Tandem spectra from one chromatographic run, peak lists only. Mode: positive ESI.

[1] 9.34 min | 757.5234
{"MZ": [117.092,157.104,175.134,226.952,233.179,389.256,505.341,727.492,728.003,729.009,753.993,754.504,755.561,757.524],
 "intensity": [0.8,0.7,0.6,0.6,0.5,0.7,0.6,0.9,0.6,0.5,1.1,1.5,1.0,100.0]}

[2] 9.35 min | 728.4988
{"MZ": [544.507,668.502,725.503,725.837,726.171,726.504,726.842,726.988,728.502],
 "intensity": [3.6,3.2,84.1,100.0,71.6,35.5,12.9,2.1,22.9]}

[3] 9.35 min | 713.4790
{"MZ": [117.093,175.135,226.952,389.255,409.277,438.293,447.292,467.306,505.342,525.344,690.483,696.587,709.973,710.475,710.981,711.479,711.547,713.479],
 "intensity": [3.0,2.4,2.4,2.1,2.6,2.6,2.0,2.5,2.1,2.6,3.0,2.5,4.5,3.6,2.7,2.3,2.0,100.0]}

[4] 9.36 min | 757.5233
{"MZ": [117.093,175.133,447.294,505.337,563.378,757.524],
 "intensity": [0.6,0.6,0.6,0.7,0.6,100.0]}

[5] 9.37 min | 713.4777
{"MZ": [117.092,157.124,175.137,186.126,389.255,447.298,467.315,505.330,554.371,621.420,690.476,690.983,696.596,709.967,710.446,710.481,711.502,713.479],
 "intensity": [3.1,3.4,4.9,3.0,2.3,4.6,2.8,2.9,2.3,3.2,4.8,2.8,3.9,4.7,2.7,2.8,3.3,100.0]}

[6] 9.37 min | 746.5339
{"MZ": [117.092,175.134,226.952,389.254,447.296,505.335,563.377,621.419,679.466,713.477,725.503,725.837,726.170,726.508,726.844,737.503,743.527,744.549],
 "intensity": [23.3,10.4,10.0,16.9,27.1,29.0,19.4,17.4,12.5,17.0,88.9,100.0,70.4,38.0,11.1,13.5,12.1,25.3]}

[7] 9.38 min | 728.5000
{"MZ": [668.501,725.503,725.836,726.171,726.506,726.838,728.502],
 "intensity": [2.9,84.0,100.0,67.1,34.6,13.3,9.3]}

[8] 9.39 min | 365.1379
{"MZ": [90.978,158.965,184.890,226.951,243.104,300.883,365.137],
 "intensity": [35.7,39.1,4.7,13.3,6.7,6.5,100.0]}

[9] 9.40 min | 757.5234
{"MZ": [175.134,186.125,447.294,505.339,621.419,757.523],
 "intensity": [0.7,0.6,0.6,0.6,0.6,100.0]}

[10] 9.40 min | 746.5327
{"MZ": [117.092,175.135,186.125,313.199,331.214,389.253,447.296,448.300,505.337,563.381,621.419,679.463,725.501,725.838,726.173,726.503,737.504,744.550],
 "intensity": [33.6,37.7,17.2,14.1,14.4,35.8,47.2,13.5,35.4,28.3,27.1,27.8,100.0,98.3,77.7,38.3,18.9,15.3]}

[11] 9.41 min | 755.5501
{"MZ": [117.092,157.105,175.134,186.125,233.176,313.203,371.239,389.253,447.295,505.338,506.342,563.378,621.422,679.465,737.501,752.527,753.485,753.998],
 "intensity": [64.5,53.2,52.6,53.0,33.1,31.0,24.8,82.0,100.0,76.8,22.8,60.5,60.5,48.0,43.7,31.2,33.8,49.0]}

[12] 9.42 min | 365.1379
{"MZ": [90.978,105.037,158.966,184.889,226.956,243.098,300.885,365.138],
 "intensity": [55.3,4.3,32.9,4.6,14.3,5.8,8.1,100.0]}

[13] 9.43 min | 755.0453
{"MZ": [117.092,157.106,175.135,186.125,233.174,313.199,331.212,389.254,447.294,505.336,563.378,621.422,679.464,737.507,751.522,752.523,753.487,753.537],
 "intensity": [51.1,34.7,38.6,37.6,36.1,28.6,28.9,66.1,100.0,68.8,51.3,42.2,36.6,39.8,39.6,40.7,55.6,28.1]}

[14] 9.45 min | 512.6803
{"MZ": [90.978,128.957,158.968,509.586,510.586,512.678],
 "intensity": [9.2,5.7,6.4,63.4,18.5,100.0]}

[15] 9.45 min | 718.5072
{"MZ": [117.092,184.073,380.251,389.251,409.270,438.291,438.800,447.299,467.311,467.817,496.330,505.338,525.356,525.855,554.367,679.460,715.481,715.533],
 "intensity": [24.9,26.8,59.9,31.7,56.9,100.0,31.1,66.7,90.4,31.4,53.7,33.7,54.5,31.4,26.1,25.1,33.3,30.4]}

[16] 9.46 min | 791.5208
{"MZ": [365.139,756.516,757.015,757.351,757.524,758.024,758.448,758.526,759.030,759.526,787.563,788.040,788.507,788.558,789.510,789.576,791.525],
 "intensity": [2.2,17.9,9.3,2.1,100.0,79.9,2.5,44.4,16.2,3.4,2.3,2.6,3.0,2.8,2.8,3.6,2.9]}

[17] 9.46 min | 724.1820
{"MZ": [380.249,409.274,409.771,438.294,447.294,467.311,467.810,496.330,496.839,544.510,621.420,666.482,668.502,720.486,720.989,721.488,721.986,722.498],
 "intensity": [9.5,14.7,11.5,13.6,10.8,16.9,8.8,15.2,8.4,7.5,10.8,7.6,16.7,61.3,100.0,63.7,18.0,17.9]}

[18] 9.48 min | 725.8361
{"MZ": [186.125,380.245,409.269,438.288,438.794,447.299,467.311,496.331,496.840,505.341,525.354,544.510,621.423,668.502,679.454,722.490,723.492,725.836],
 "intensity": [0.8,1.0,1.8,1.8,0.9,0.8,1.4,1.1,1.0,1.1,0.8,0.8,0.9,1.6,0.8,1.4,0.9,100.0]}

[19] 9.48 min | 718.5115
{"MZ": [233.176,380.252,389.257,398.876,409.268,409.771,438.293,438.795,447.292,467.314,467.807,496.336,525.362,525.852,554.369,583.392,715.534,716.476],
 "intensity": [34.2,47.2,37.6,31.1,93.3,38.6,98.7,30.4,63.8,100.0,35.1,86.3,43.0,30.4,30.6,34.1,48.0,37.5]}

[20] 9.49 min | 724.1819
{"MZ": [389.254,409.270,438.296,438.792,447.294,467.312,496.333,505.336,544.507,621.416,668.505,680.462,720.484,720.988,721.494,721.619,721.994,722.497],
 "intensity": [7.1,7.3,14.5,7.7,9.7,18.1,13.2,6.8,9.5,8.4,14.0,10.3,51.8,100.0,69.8,6.6,28.7,20.5]}

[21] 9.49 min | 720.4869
{"MZ": [313.201,351.225,380.249,389.251,409.270,438.291,438.794,447.297,467.314,467.812,496.331,496.833,505.334,525.355,554.378,583.401,717.547,720.488],
 "intensity": [11.4,12.0,25.7,14.3,24.5,38.8,17.6,16.5,33.3,16.9,32.5,12.1,13.3,16.2,15.9,13.8,11.5,100.0]}

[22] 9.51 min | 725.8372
{"MZ": [117.092,380.252,389.253,409.272,438.294,447.298,467.314,467.812,496.331,525.359,544.506,554.379,563.384,668.504,679.466,722.493,723.486,725.837],
 "intensity": [0.8,0.9,1.2,1.8,2.0,0.8,1.4,0.9,1.5,1.1,1.1,1.0,0.7,1.3,1.0,0.9,0.7,100.0]}

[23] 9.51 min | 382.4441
{"MZ": [381.135,382.442],
 "intensity": [4.0,100.0]}

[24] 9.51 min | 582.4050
{"MZ": [158.966,226.953,240.918,280.916,308.908,330.891,348.900,400.851,490.818,579.385,579.438,580.412,582.407],
 "intensity": [3.3,3.8,4.6,2.2,3.1,3.9,4.0,1.9,1.7,2.1,2.5,6.6,100.0]}

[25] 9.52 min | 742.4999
{"MZ": [115.077,158.967,175.136,226.955,389.252,447.298,505.341,563.376,678.610,679.468,719.502,725.509,725.834,726.184,739.561,740.513,740.592,742.500],
 "intensity": [2.6,2.0,2.1,2.0,1.8,3.4,2.8,2.0,6.0,1.8,3.1,7.4,6.9,1.8,4.6,2.3,2.1,100.0]}

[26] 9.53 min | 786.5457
{"MZ": [117.094,175.132,233.178,447.300,466.865,486.268,502.260,563.378,606.621,621.423,679.458,756.524,757.522,758.015,783.503,783.603,784.605,786.545],
 "intensity": [0.7,0.6,0.6,0.8,0.7,1.2,0.7,0.7,0.7,0.7,0.6,1.0,1.8,1.3,0.6,1.1,1.1,100.0]}

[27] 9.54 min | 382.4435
{"MZ": [381.131,382.444],
 "intensity": [4.7,100.0]}

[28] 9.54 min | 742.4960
{"MZ": [87.046,226.954,563.373,621.415,678.599,719.508,719.991,720.503,725.501,725.835,726.180,737.511,739.503,739.576,740.006,740.509,740.579,742.501],
 "intensity": [1.0,2.2,1.2,1.1,2.7,2.5,1.0,1.3,9.8,6.3,1.9,1.2,2.6,4.0,1.1,3.3,1.9,100.0]}

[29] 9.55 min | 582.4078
{"MZ": [90.978,158.965,222.909,226.950,240.921,262.901,308.909,330.887,337.108,348.895,400.850,579.449,580.404,580.676,582.407],
 "intensity": [2.4,2.9,2.5,5.4,4.9,2.5,5.4,8.2,2.3,2.5,3.6,3.4,6.9,2.1,100.0]}

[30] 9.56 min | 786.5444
{"MZ": [117.095,175.135,186.124,447.295,505.339,621.423,783.603,784.606,786.545],
 "intensity": [0.5,0.6,0.6,0.7,0.5,0.6,0.6,0.5,100.0]}

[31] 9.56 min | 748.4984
{"MZ": [226.954,678.607,679.604,725.130,725.503,725.835,726.172,726.503,726.833,727.177,744.849,745.011,745.178,745.516,745.843,746.504,746.558,748.500],
 "intensity": [5.5,17.2,8.6,3.7,96.1,100.0,78.6,38.3,17.0,5.8,15.8,5.1,19.9,19.8,7.8,7.0,11.2,4.8]}

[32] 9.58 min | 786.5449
{"MZ": [117.092,389.253,447.291,505.338,563.382,621.420,786.545],
 "intensity": [0.6,0.5,0.6,0.6,0.6,0.7,100.0]}

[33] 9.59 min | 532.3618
{"MZ": [90.977,158.966,226.952,529.312,529.369,530.366,532.364],
 "intensity": [3.3,8.2,3.3,3.8,3.1,7.8,100.0]}

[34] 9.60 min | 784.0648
{"MZ": [117.092,157.105,175.135,186.127,233.176,331.212,389.254,447.295,486.265,505.333,563.380,621.421,622.424,679.469,680.463,725.835,737.502,782.510],
 "intensity": [65.7,61.3,50.0,42.2,53.2,37.0,99.1,100.0,31.5,90.2,78.8,81.4,38.8,57.3,35.6,29.8,40.3,47.1]}

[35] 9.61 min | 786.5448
{"MZ": [117.093,389.253,447.294,505.340,563.377,786.545],
 "intensity": [0.6,0.5,0.7,0.5,0.6,100.0]}

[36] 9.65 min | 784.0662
{"MZ": [99.082,117.092,157.105,175.135,186.125,215.146,233.177,331.215,389.252,447.296,448.297,505.334,563.378,621.421,679.461,726.169,737.502,782.526],
 "intensity": [27.0,72.4,41.7,58.3,48.0,38.1,49.4,26.0,97.1,66.7,35.4,94.1,88.4,100.0,70.4,32.5,49.6,28.7]}

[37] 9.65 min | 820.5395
{"MZ": [785.536,786.039,786.545,787.046,787.549,788.048,788.548,817.062],
 "intensity": [9.1,11.3,100.0,88.8,48.0,20.5,5.5,2.4]}

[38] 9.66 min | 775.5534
{"MZ": [115.077,117.092,175.134,233.175,331.212,389.255,445.282,447.297,505.337,563.379,621.421,679.455,737.504,771.517,772.023,772.526,773.023,773.530],
 "intensity": [19.8,43.5,24.1,15.3,17.3,38.1,16.1,43.1,39.6,37.7,19.8,28.1,19.0,24.0,100.0,77.7,31.2,15.1]}

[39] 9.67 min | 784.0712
{"MZ": [117.093,157.104,175.134,186.125,233.175,389.254,447.297,486.264,505.336,563.379,621.417,622.427,679.464,680.466,725.833,726.169,737.505,782.508],
 "intensity": [49.7,37.3,49.1,42.9,34.9,70.8,96.9,33.0,100.0,68.7,83.6,37.9,67.6,33.8,31.7,37.6,53.6,34.4]}

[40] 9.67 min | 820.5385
{"MZ": [785.540,786.038,786.388,786.544,787.047,787.547,788.051,788.551,816.568,817.071,817.568],
 "intensity": [14.1,13.9,2.5,100.0,84.8,52.8,17.4,4.7,4.6,4.6,2.9]}

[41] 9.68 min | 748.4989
{"MZ": [226.950,678.602,679.604,725.504,725.835,726.171,726.506,726.839,727.168,744.849,745.187,745.517,745.597,745.850,746.147,746.190,746.502,748.510],
 "intensity": [3.2,14.5,5.2,79.7,100.0,65.1,38.4,16.1,6.8,37.1,43.9,31.2,3.3,17.1,4.4,6.6,5.2,5.6]}

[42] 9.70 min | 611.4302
{"MZ": [158.964,200.956,226.956,327.231,337.104,338.109,594.589,608.751,609.094,609.438,609.751,611.427],
 "intensity": [3.8,2.0,4.9,1.9,3.6,2.1,2.1,2.4,2.6,3.7,2.0,100.0]}

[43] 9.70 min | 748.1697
{"MZ": [226.955,678.603,679.610,725.502,725.838,726.171,726.356,726.506,726.842,744.511,744.848,745.185,745.517,745.853,746.011,746.186,746.237,746.521],
 "intensity": [4.1,17.7,9.8,96.6,100.0,90.3,4.1,35.6,11.4,17.2,47.9,64.4,55.2,23.0,4.3,7.2,4.8,8.1]}

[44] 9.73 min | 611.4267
{"MZ": [90.977,158.966,200.952,226.956,322.868,337.111,608.759,609.424,609.896,611.428],
 "intensity": [1.6,2.5,1.7,3.0,1.7,1.8,3.1,3.1,1.7,100.0]}

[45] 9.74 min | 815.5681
{"MZ": [117.094,175.135,389.249,505.336,563.380,621.418,678.602,679.470,785.536,786.039,786.550,787.049,787.548,795.541,812.546,813.484,813.961,815.566],
 "intensity": [0.8,0.8,0.6,0.8,0.8,0.9,0.9,0.6,1.1,0.6,3.7,2.2,0.6,0.7,0.7,0.9,0.6,100.0]}

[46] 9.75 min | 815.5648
{"MZ": [117.092,175.137,389.256,447.297,563.377,679.468,786.544,787.046,813.968,815.566],
 "intensity": [0.7,0.6,0.6,0.5,0.8,0.6,1.4,0.7,0.5,100.0]}

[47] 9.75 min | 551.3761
{"MZ": [322.875,337.102,338.108,548.367,551.373],
 "intensity": [2.8,2.5,2.8,2.1,100.0]}

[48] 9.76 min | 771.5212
{"MZ": [158.966,226.954,362.927,430.913,704.621,725.502,725.840,726.169,726.508,745.178,745.511,749.026,768.501,769.186,769.431,769.523,769.931,771.520],
 "intensity": [4.1,24.0,5.0,3.5,4.0,11.2,4.7,5.2,3.9,6.9,3.9,4.2,3.8,4.9,7.0,6.4,4.9,100.0]}

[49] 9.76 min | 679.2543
{"MZ": [158.966,226.954,264.270,337.107,338.111,365.138,366.141,664.644,676.461,677.473,677.583],
 "intensity": [2.2,4.1,2.2,56.5,13.2,100.0,26.0,2.2,2.8,6.1,2.2]}

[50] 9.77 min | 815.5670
{"MZ": [175.134,186.126,389.254,447.294,505.336,563.380,621.420,679.465,815.566],
 "intensity": [0.5,0.6,0.5,0.7,0.8,0.7,0.5,0.6,100.0]}

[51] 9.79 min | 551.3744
{"MZ": [142.939,337.103,338.112,549.478,551.375],
 "intensity": [1.4,0.8,0.8,1.3,100.0]}

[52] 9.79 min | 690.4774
{"MZ": [158.965,216.925,226.952,352.905,619.438,687.461,687.505,687.816,688.486,690.476],
 "intensity": [4.1,10.8,16.4,6.9,3.4,4.5,4.3,2.9,3.3,100.0]}

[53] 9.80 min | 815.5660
{"MZ": [447.297,505.337,563.380,621.418,679.466,815.567],
 "intensity": [0.7,0.6,0.6,0.6,0.6,100.0]}

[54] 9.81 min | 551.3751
{"MZ": [142.939,240.918,337.108,338.105,447.298,525.362,549.381,549.485,551.375],
 "intensity": [1.0,0.5,0.9,0.6,0.8,0.7,0.8,0.8,100.0]}

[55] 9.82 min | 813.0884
{"MZ": [117.092,157.105,157.122,175.134,186.125,233.177,331.209,337.107,389.255,447.294,448.299,505.335,563.377,621.417,679.464,680.470,737.507,795.544],
 "intensity": [40.3,40.4,36.8,38.7,40.5,28.1,24.4,31.4,59.4,100.0,27.6,73.1,71.2,61.5,63.2,23.6,41.5,29.9]}

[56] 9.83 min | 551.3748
{"MZ": [117.093,142.940,447.294,505.337,549.420,549.488,551.375],
 "intensity": [0.6,1.2,0.9,0.9,0.6,0.9,100.0]}

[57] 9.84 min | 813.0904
{"MZ": [117.092,157.107,175.135,186.125,215.148,233.177,331.211,389.254,447.296,448.296,505.337,563.382,564.379,621.426,622.426,679.464,737.498,795.547],
 "intensity": [66.8,40.1,52.6,37.6,31.2,43.2,29.2,69.5,83.5,38.2,100.0,75.4,31.1,57.7,29.0,88.3,57.6,43.6]}

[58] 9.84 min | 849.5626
{"MZ": [814.560,815.066,815.567,815.942,816.068,816.570,817.072,817.574],
 "intensity": [9.7,7.9,100.0,2.1,91.9,52.1,21.5,4.7]}

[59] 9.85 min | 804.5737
{"MZ": [117.092,157.122,175.134,186.126,233.176,389.252,447.295,505.338,563.379,621.422,622.420,679.464,737.504,795.550,800.546,801.045,801.547,802.042],
 "intensity": [37.4,21.1,30.7,31.7,19.7,49.3,48.2,49.3,32.3,40.3,21.9,32.8,28.4,24.2,28.9,100.0,73.1,22.7]}

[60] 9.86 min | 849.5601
{"MZ": [814.559,815.058,815.566,816.067,816.569,817.070,817.571],
 "intensity": [7.3,7.1,100.0,86.9,53.6,21.4,4.6]}

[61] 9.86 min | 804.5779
{"MZ": [117.092,157.105,175.134,233.178,331.212,389.251,447.295,505.335,563.379,621.422,622.423,679.461,737.505,795.548,800.545,801.042,801.543,802.049],
 "intensity": [26.3,19.3,19.8,11.1,11.2,25.1,38.7,29.2,24.2,25.1,10.9,18.0,18.6,13.1,37.5,100.0,62.0,28.0]}

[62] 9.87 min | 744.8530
{"MZ": [226.954,265.964,380.254,467.311,525.363,678.602,725.501,725.837,726.167,726.508,726.848,741.487,741.535,741.592,742.511,742.585,742.993,744.850],
 "intensity": [6.2,5.2,3.1,3.8,3.3,8.8,38.3,43.5,23.2,11.0,4.1,3.8,3.7,8.0,3.8,7.2,3.1,100.0]}

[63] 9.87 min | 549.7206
{"MZ": [142.940,158.965,226.952,240.918,337.107,338.111,389.253,447.295,505.343,546.410,547.384],
 "intensity": [54.9,18.8,17.4,28.1,100.0,19.9,23.9,27.5,34.4,19.6,36.2]}

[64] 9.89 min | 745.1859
{"MZ": [226.953,265.961,438.291,496.337,678.601,725.442,725.503,725.749,725.835,726.173,726.505,726.820,741.583,742.496,742.579,743.493,743.596,745.184],
 "intensity": [4.8,2.2,2.2,2.5,4.9,2.5,26.3,1.7,29.9,16.6,9.3,2.5,3.3,1.7,3.3,2.5,2.5,100.0]}

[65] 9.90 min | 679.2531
{"MZ": [226.954,337.061,337.107,338.108,365.058,365.138,366.140,367.149,675.964,676.459,676.957,677.466],
 "intensity": [4.0,2.8,40.5,10.5,2.2,100.0,18.8,3.8,2.1,5.9,2.4,6.0]}

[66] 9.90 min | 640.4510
{"MZ": [158.964,216.930,226.951,325.200,337.102,371.165,390.858,430.845,637.347,637.443,637.540,637.942,638.449,638.552,638.602,640.446],
 "intensity": [4.4,2.1,2.9,4.8,5.7,2.1,3.5,2.5,3.4,10.8,6.4,5.8,5.1,4.3,2.6,100.0]}

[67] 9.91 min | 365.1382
{"MZ": [90.978,158.967,184.891,226.955,243.104,300.883,365.138],
 "intensity": [64.5,43.8,5.0,22.1,7.6,5.0,100.0]}

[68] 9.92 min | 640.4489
{"MZ": [325.203,337.106,390.860,637.391,637.441,637.545,637.860,637.943,638.457,638.543,638.594,640.449],
 "intensity": [7.0,5.6,2.5,2.8,6.5,4.3,2.0,4.3,3.1,3.4,3.2,100.0]}

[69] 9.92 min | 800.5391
{"MZ": [87.045,117.090,175.133,226.955,264.272,331.210,389.256,445.279,447.300,505.338,621.424,679.461,737.499,744.860,795.542,797.535,798.652,800.543],
 "intensity": [2.6,2.5,2.1,3.9,3.6,2.1,2.1,1.8,2.2,2.6,2.7,2.8,3.0,1.9,2.1,2.8,2.1,100.0]}

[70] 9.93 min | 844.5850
{"MZ": [186.127,226.954,265.967,447.295,505.332,737.502,814.556,815.063,815.400,815.564,816.066,816.568,840.560,841.558,841.596,842.558,842.682,844.587],
 "intensity": [0.9,1.7,1.3,0.9,1.0,0.9,2.1,1.4,0.8,22.5,12.3,4.4,0.8,0.9,1.3,1.3,0.9,100.0]}

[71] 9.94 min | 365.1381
{"MZ": [90.978,105.037,158.966,184.889,226.954,243.104,363.214,365.138],
 "intensity": [61.5,3.2,30.7,2.6,9.1,5.7,4.0,100.0]}

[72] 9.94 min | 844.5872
{"MZ": [117.093,175.134,226.951,447.294,505.336,563.386,621.418,679.467,737.508,795.551,814.543,815.056,815.562,816.068,816.571,841.557,842.545,844.588],
 "intensity": [0.9,0.8,1.3,1.0,0.8,0.7,0.9,0.7,0.7,0.8,0.7,0.7,6.9,5.6,1.4,0.8,0.6,100.0]}

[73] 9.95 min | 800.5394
{"MZ": [117.094,158.966,216.924,226.952,264.272,265.963,448.303,563.371,745.187,777.548,778.050,796.557,797.496,797.556,797.612,797.660,798.659,800.543],
 "intensity": [2.9,2.9,1.6,4.6,4.7,1.6,1.6,1.9,2.0,1.6,2.3,1.8,1.7,4.4,1.7,3.2,1.5,100.0]}

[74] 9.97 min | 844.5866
{"MZ": [186.125,505.334,563.381,621.423,679.461,815.564,816.066,844.587],
 "intensity": [0.7,0.6,0.8,0.6,0.8,1.1,0.8,100.0]}

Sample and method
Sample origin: Homo sapiens
MS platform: impact
Study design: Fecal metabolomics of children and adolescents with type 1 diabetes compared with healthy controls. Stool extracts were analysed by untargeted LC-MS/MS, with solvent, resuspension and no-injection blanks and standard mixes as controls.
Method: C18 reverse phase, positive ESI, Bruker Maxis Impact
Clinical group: healthy
Extract: methanol-water (1:1)
Material: feces
Project: SEED Grants - - Fecal
Keywords: GNPS, SEED Grants, Metabolomics, Fecal
